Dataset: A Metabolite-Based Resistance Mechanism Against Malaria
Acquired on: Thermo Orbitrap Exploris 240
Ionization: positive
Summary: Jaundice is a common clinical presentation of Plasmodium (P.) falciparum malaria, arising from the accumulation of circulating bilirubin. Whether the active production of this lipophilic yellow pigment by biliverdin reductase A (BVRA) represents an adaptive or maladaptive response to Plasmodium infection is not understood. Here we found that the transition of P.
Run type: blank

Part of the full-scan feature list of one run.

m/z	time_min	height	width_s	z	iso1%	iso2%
842.6105	16.02	1.9e4	15	-	-	-
204.0871	16.02	1.9e4	241	-	-	-
238.9069	16.02	1.6e4	30	-	-	-
237.9544	16.02	1.5e4	14	-	-	-
797.0522	16.04	6.9e4	5	-	-	-
841.6666	16.04	3.4e4	9	-	-	-
335.9089	16.04	2.7e4	138	-	-	-
894.0533	16.04	2.6e4	16	-	-	-
843.5010	16.04	2.4e4	9	-	-	-
799.5273	16.04	2.4e4	8	-	-	-
328.2324	16.04	1.8e4	75	-	-	-
141.1384	16.04	1.2e4	9	-	-	-
796.9476	16.05	5.9e4	7	-	-	-
125.0707	16.05	3.2e4	598	-	-	-
894.1704	16.05	2.5e4	14	-	-	-
759.4517	16.05	2.3e4	19	-	-	-
351.8433	16.05	1.7e4	21	-	-	-
233.1856	16.05	1.6e4	8	-	-	-
757.6010	16.05	1.6e4	8	-	-	-
169.0968	16.05	1.2e4	11	-	-	-
857.1669	16.07	4.8e4	6	-	-	-
799.2624	16.07	4.4e4	14	-	-	-
797.3695	16.07	4.1e4	7	-	-	-
759.4022	16.07	3.2e4	12	-	-	-
843.3317	16.07	2.2e4	7	2	108	-
847.8296	16.07	2.0e4	11	-	-	-
177.1383	16.07	1.5e4	19	-	-	-
267.1715	16.07	1.4e4	8	-	-	-
143.9586	16.08	6.5e4	551	-	-	-
893.9339	16.08	2.4e4	9	-	-	-
797.4221	16.08	1.5e4	5	-	-	-
841.3889	16.10	7.7e4	6	-	-	-
101.1152	16.10	1.1e4	7	-	-	-
893.1746	16.11	4.4e4	9	-	-	-
757.4503	16.11	4.0e4	13	-	-	-
779.3348	16.11	3.5e4	11	-	-	-
841.7221	16.11	3.4e4	13	-	-	-
332.8794	16.11	2.0e4	113	-	-	-
420.3311	16.11	1.6e4	12	-	-	-
847.7730	16.11	1.3e4	9	-	-	-
